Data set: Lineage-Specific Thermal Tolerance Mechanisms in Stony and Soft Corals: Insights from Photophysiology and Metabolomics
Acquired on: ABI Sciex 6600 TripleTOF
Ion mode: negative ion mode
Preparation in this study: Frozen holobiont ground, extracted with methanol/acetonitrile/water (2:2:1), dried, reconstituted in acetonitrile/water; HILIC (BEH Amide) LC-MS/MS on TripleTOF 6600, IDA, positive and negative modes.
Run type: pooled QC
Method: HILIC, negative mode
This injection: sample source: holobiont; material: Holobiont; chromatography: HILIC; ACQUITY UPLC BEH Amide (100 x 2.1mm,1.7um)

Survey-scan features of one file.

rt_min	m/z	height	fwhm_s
2.81	363.982	5.8e3	4
2.81	359.068	4.9e3	6
2.81	738.360	4.8e3	4
2.81	774.333	4.1e3	4
2.81	736.370	3.8e3	4
2.81	434.302	3.5e3	4
2.81	682.212	3.4e3	4
2.81	772.335	3.2e3	3
2.81	365.981	3.1e3	3
2.81	268.094	2.8e3	3
2.81	788.313	2.7e3	4
2.81	224.103	2.4e3	3
2.82	582.132	2.2e4	4
2.82	355.129	1.4e4	4
2.82	319.152	1.1e4	3
2.82	640.078	3.1e3	4
2.82	525.231	2.4e3	7
2.82	385.221	2.2e3	5
2.84	297.030	3.4e4	4
2.84	501.257	1.7e4	4
2.84	721.155	1.5e4	4
2.84	516.128	7.6e3	5
2.84	414.191	6.7e3	4
2.84	561.330	6.4e3	6
2.84	642.391	2.8e3	4
2.84	477.196	2.3e3	4
2.84	253.041	2.2e3	4
2.85	698.523	8.2e3	4
2.85	484.158	7.8e3	7
2.85	441.306	5.1e3	7
2.85	345.129	4.6e3	6
2.85	639.245	4.4e3	3
2.85	353.997	3.0e3	7
2.85	467.096	2.5e3	4
2.86	430.254	1.3e4	4
2.86	992.560	1.1e4	4
2.86	356.982	3.7e3	18
2.86	354.986	3.6e3	15
2.86	301.982	3.0e3	22
2.86	193.979	2.7e3	21
2.86	407.987	2.7e3	12
2.86	515.991	2.6e3	13
2.86	838.005	2.4e3	6
2.87	755.488	6.9e3	4
2.87	355.988	3.8e3	8
2.87	409.985	3.3e3	14
2.87	462.988	3.3e3	19
2.87	517.988	2.4e3	7
2.88	273.109	4.4e4	4
2.88	197.093	1.4e4	4
2.88	498.142	6.2e3	7
2.88	210.041	5.4e3	8
2.88	556.141	4.6e3	4
2.88	601.258	3.1e3	5
2.88	486.157	2.9e3	7
2.88	766.455	2.3e3	3
2.88	181.061	2.2e3	3
2.90	260.077	2.7e4	10
2.90	241.083	2.4e4	4
2.90	505.339	2.0e4	4
2.90	738.425	1.3e4	4
2.90	437.206	1.1e4	3
2.90	213.088	5.1e3	3
2.90	192.066	3.6e3	3
2.90	693.128	3.0e3	4
2.90	457.229	2.9e3	10
2.90	766.191	2.7e3	6
2.90	342.240	2.2e3	4
2.90	219.077	2.1e3	3
2.90	197.064	2.1e3	21
2.91	742.457	2.6e4	3
2.91	366.129	1.3e4	4
2.91	575.210	9.4e3	3
2.91	393.112	9.0e3	5
2.91	521.223	7.6e3	3
2.91	767.414	5.5e3	3
2.91	710.395	5.3e3	3
2.91	683.199	4.6e3	3
2.91	712.405	3.8e3	3
2.91	503.324	3.8e3	4
2.91	410.121	3.4e3	3
2.91	297.146	3.0e3	3
2.91	459.263	2.9e3	3
2.91	642.264	2.6e3	5
2.92	429.295	1.2e4	3
2.92	346.105	6.5e3	4
2.92	714.420	6.3e3	4
2.92	658.286	2.7e3	4
2.93	606.328	2.7e4	4
2.93	706.235	1.7e4	5
2.93	716.441	9.1e3	3
2.93	755.421	8.1e3	7
2.93	562.307	5.4e3	5
2.93	718.317	4.3e3	3
2.93	280.118	3.5e3	3
2.93	636.306	3.1e3	4
2.93	569.154	3.0e3	3
2.93	712.233	2.7e3	8
2.94	577.299	4.1e4	3
2.94	487.239	3.5e4	3
2.94	690.258	3.4e4	5
2.94	1157.700	2.4e4	3
2.94	654.293	2.2e4	5
2.94	196.061	2.2e4	18
2.94	708.232	2.2e4	5
2.94	477.307	2.0e4	4
2.94	266.103	1.9e4	3
2.94	632.311	1.7e4	4
2.94	501.283	1.6e4	4
2.94	314.087	1.6e4	3
2.94	594.437	1.4e4	4
2.94	327.230	8.3e3	5
2.94	696.249	6.2e3	5
2.94	419.168	4.4e3	7
2.94	626.345	4.2e3	4
2.94	623.355	3.7e3	3
2.94	960.479	3.3e3	7
2.94	640.261	3.1e3	8
2.94	408.154	2.8e3	3
2.94	448.144	2.5e3	10
2.94	566.381	2.4e3	5
2.94	469.159	2.3e3	3
2.94	612.247	2.2e3	5
2.94	413.179	2.2e3	4
2.95	492.344	3.3e4	5
2.95	1025.678	3.3e4	3
2.95	325.201	2.1e4	4
2.95	276.062	1.9e4	3
2.95	1047.524	1.7e4	7
2.95	555.138	1.5e4	4
2.95	359.128	1.0e4	8
2.95	540.320	7.4e3	3
2.95	316.166	6.8e3	3
2.95	552.305	6.6e3	3
2.95	361.179	6.4e3	3
2.95	715.445	5.8e3	5
2.95	1083.498	5.7e3	7
2.95	457.301	4.9e3	4
2.95	194.046	4.6e3	3
2.95	765.434	4.3e3	6
2.95	691.178	4.3e3	3
2.95	642.427	4.1e3	4
2.95	655.402	3.9e3	5
2.95	378.129	3.9e3	4
2.95	221.057	3.8e3	2
2.95	443.213	3.4e3	11
2.95	537.263	3.4e3	5
2.95	674.504	3.2e3	4
2.95	341.064	3.1e3	11
2.95	588.259	2.9e3	7
2.95	613.242	2.8e3	14
2.96	258.062	4.3e4	4
2.96	214.071	3.5e4	4
2.96	138.056	3.5e4	3
2.96	759.326	3.2e4	3
2.96	174.041	3.0e4	4
2.96	655.480	2.5e4	6
2.96	360.094	2.3e4	3
2.96	243.171	2.1e4	3
2.96	182.045	1.9e4	4
2.96	130.051	6.6e3	3
2.96	170.082	5.2e3	3
2.96	580.307	4.6e3	6
2.96	1023.665	4.2e3	3
2.96	582.325	3.8e3	3
2.96	541.121	3.6e3	8
2.96	997.646	2.7e3	5
2.96	153.031	2.5e3	3
2.97	552.365	4.0e4	4
2.97	531.312	3.6e4	3
2.97	490.329	3.6e4	5
2.97	609.169	2.9e4	4
2.97	331.114	1.9e4	3
2.97	669.495	1.8e4	4
2.97	250.040	9.1e3	3
2.97	767.396	8.9e3	3
2.97	478.327	7.7e3	4
2.97	871.569	6.3e3	3
2.97	492.235	5.9e3	3
2.97	584.337	5.1e3	4
2.97	367.208	4.9e3	5
2.97	942.615	4.4e3	3
2.97	294.039	4.2e3	3
2.97	1180.760	3.8e3	4
2.97	222.076	3.7e3	5
2.97	502.374	3.3e3	3
2.97	869.555	3.0e3	4
2.98	909.548	2.0e4	4
2.98	520.326	2.0e4	4
2.98	957.476	1.7e4	6
2.98	1007.499	1.4e4	3
2.98	1009.499	1.2e4	3
2.98	427.291	1.1e4	4
2.98	354.166	1.1e4	3
2.98	594.364	8.2e3	5
2.98	1025.521	7.1e3	7
2.98	843.536	6.5e3	3
2.98	614.392	6.4e3	4
2.98	381.191	5.8e3	6
2.98	611.243	5.7e3	12
2.98	534.274	5.7e3	3
2.98	550.347	4.7e3	4
2.98	1181.768	4.6e3	3
2.98	385.221	4.3e3	4
2.98	666.243	3.3e3	4
2.98	907.536	3.1e3	3
2.98	433.245	2.8e3	6
2.98	841.524	2.7e3	3
2.98	664.245	2.7e3	5
2.98	399.099	2.6e3	7
2.98	971.536	2.3e3	3
2.98	223.029	2.2e3	3
2.99	514.305	4.0e4	4
2.99	322.104	1.4e4	5
2.99	881.515	1.1e4	4
2.99	364.069	6.4e3	3
2.99	576.285	6.1e3	4
2.99	538.350	3.7e3	3
2.99	195.976	3.6e3	22
2.99	507.207	3.5e3	3
2.99	525.268	2.9e3	4
3.00	528.307	3.2e4	6
3.00	885.549	2.4e4	4
3.00	562.232	1.8e4	6
3.00	462.839	1.3e4	6
3.00	600.378	1.3e4	3
3.00	987.579	1.2e4	3
3.00	883.534	9.3e3	4
3.00	512.202	8.3e3	4
3.00	503.285	6.2e3	4
3.00	366.093	5.8e3	5
3.00	1122.818	4.6e3	3
3.00	629.462	3.2e3	3
3.02	337.104	4.4e4	3
3.02	516.318	3.9e4	6
3.02	405.096	2.8e4	5
3.02	574.211	2.4e4	6
3.02	927.617	2.3e4	3
3.02	522.268	2.2e4	6
3.02	576.210	1.6e4	4
3.02	959.547	1.4e4	3
3.02	342.167	1.2e4	3
3.02	291.062	1.1e4	3
3.02	160.025	9.7e3	3
3.02	857.516	3.9e3	3
3.02	1015.704	2.7e3	3
3.02	395.106	2.6e3	4
3.02	953.677	2.5e3	3
3.03	544.303	4.3e4	5
3.03	546.311	3.6e4	3
3.03	1017.491	3.6e4	3
3.03	369.227	2.5e4	4
3.03	430.091	2.4e4	3
3.03	556.219	2.3e4	3
3.03	987.676	1.9e4	3
3.03	1045.522	1.8e4	7
3.03	450.161	1.7e4	3
3.03	1020.494	1.7e4	3
3.03	329.124	1.3e4	3
3.03	518.319	1.3e4	6
3.03	474.342	1.2e4	4
3.03	552.286	1.2e4	3
3.03	142.050	1.1e4	3
3.03	223.072	1.1e4	3
3.03	675.150	1.1e4	5
3.03	293.114	1.0e4	3
3.03	283.093	9.9e3	3
3.03	1043.508	8.9e3	2
3.03	355.174	8.4e3	6
3.03	404.183	8.3e3	3
3.03	300.039	8.0e3	3
3.03	520.254	7.3e3	3
3.03	405.202	7.3e3	3
3.03	148.007	7.2e3	3
3.03	654.250	6.3e3	3
3.03	361.122	6.3e3	3
3.03	153.066	6.1e3	4
3.03	536.370	5.7e3	3
3.03	855.502	5.6e3	3
3.03	1022.495	5.6e3	3
3.03	1081.496	5.5e3	6
3.03	652.254	4.6e3	4
3.03	609.231	4.5e3	10
3.03	957.533	4.4e3	3
3.03	339.143	3.6e3	4
3.03	460.830	3.6e3	3
3.03	1084.502	3.3e3	6
3.03	525.223	2.5e3	9
3.04	838.560	3.7e4	4
3.04	899.588	2.2e4	3
3.04	555.138	2.1e4	3
3.04	546.181	1.9e4	4
3.04	572.381	1.6e4	2
3.04	534.200	1.3e4	5
3.04	1055.467	1.2e4	4
3.04	1053.468	1.1e4	2
3.04	460.281	9.9e3	3
3.04	246.137	9.7e3	3
3.04	134.894	9.6e3	9
3.04	836.543	7.2e3	4
3.04	628.323	7.1e3	4
3.04	176.981	6.1e3	3
3.04	192.958	5.6e3	4
3.04	557.316	5.4e3	6
3.04	824.580	5.4e3	4
3.04	550.270	4.5e3	3
3.04	239.094	3.9e3	4
3.04	254.063	3.9e3	6
3.04	582.195	3.5e3	3
3.04	494.312	3.4e3	4
3.04	335.045	3.2e3	3
3.04	178.978	3.0e3	6
3.04	550.178	2.8e3	4
3.04	796.547	2.3e3	8
3.05	626.344	3.3e4	3
3.05	610.408	2.8e4	4
3.05	494.238	2.5e4	4
3.05	453.270	1.8e4	3
3.05	252.064	1.4e4	3
3.05	759.325	1.1e4	4
3.05	931.520	1.0e4	3
3.05	371.093	8.7e3	4
3.05	498.259	8.3e3	4
3.05	590.154	6.7e3	2
3.05	957.623	5.0e3	4
3.05	243.017	4.7e3	3
3.05	326.098	4.6e3	3
3.05	457.265	4.4e3	3
3.05	608.389	4.3e3	3
3.05	211.060	3.6e3	4
3.05	510.214	3.4e3	4
3.05	361.173	2.9e3	5
3.05	240.026	2.9e3	4
3.05	445.208	2.7e3	3
3.06	594.270	3.0e4	3
3.06	578.294	2.1e4	6
3.06	434.897	1.9e4	4
3.06	369.143	1.7e4	4
3.06	917.627	8.4e3	4
3.06	947.498	4.2e3	3
3.06	429.196	2.8e3	4
3.08	931.614	1.8e4	5
3.08	301.091	6.3e3	4
3.08	367.211	5.0e3	8
3.08	226.027	2.8e3	2
3.09	71.014	3.8e4	3
3.09	229.003	3.3e4	3
3.09	213.025	3.0e4	3
3.09	724.384	1.3e4	4
3.09	333.167	1.2e4	4
3.09	592.360	9.5e3	3
3.09	574.331	8.8e3	5
3.09	946.664	8.7e3	4
3.09	664.376	7.6e3	3
3.09	434.266	6.7e3	6
3.09	514.284	5.9e3	3
3.09	522.390	4.1e3	4
3.09	604.356	3.4e3	5
3.09	302.149	2.7e3	4
3.10	107.025	3.4e4	3
3.10	309.032	2.7e4	3
3.10	655.515	2.6e4	3
3.10	652.368	2.3e4	4
3.10	547.115	2.1e4	3
3.10	276.995	1.9e4	3
3.10	151.014	1.4e4	3
3.10	190.054	1.2e4	3
3.10	578.377	1.1e4	3
3.10	336.050	1.0e4	3
3.10	311.028	1.0e4	3
3.10	687.505	9.9e3	3
3.10	1091.759	9.7e3	3
3.10	506.323	8.5e3	5
3.10	507.352	6.7e3	3
3.10	433.184	5.5e3	7
3.10	292.971	5.0e3	3
3.10	355.040	4.4e3	3
3.10	600.327	4.4e3	3
3.11	255.232	1.0e4	79
3.11	462.222	9.2e3	8
3.11	653.500	5.2e3	4
3.11	433.178	4.7e3	6
3.11	473.223	4.6e3	8
3.11	690.337	4.6e3	3
3.11	553.363	4.4e3	8
3.11	768.385	4.1e3	3
3.11	578.340	3.5e3	4
3.11	221.065	3.5e3	8
3.11	782.437	3.3e3	3
3.11	672.318	2.9e3	5
3.11	171.138	2.3e3	79
3.12	1049.682	3.6e4	3
3.12	277.049	3.4e4	4
3.12	532.299	1.8e4	5
3.12	726.385	1.7e4	4
3.12	529.311	6.6e3	3
3.12	276.062	6.4e3	3
3.12	1039.683	5.7e3	3
3.12	1150.883	4.9e3	3
3.12	576.329	4.8e3	4
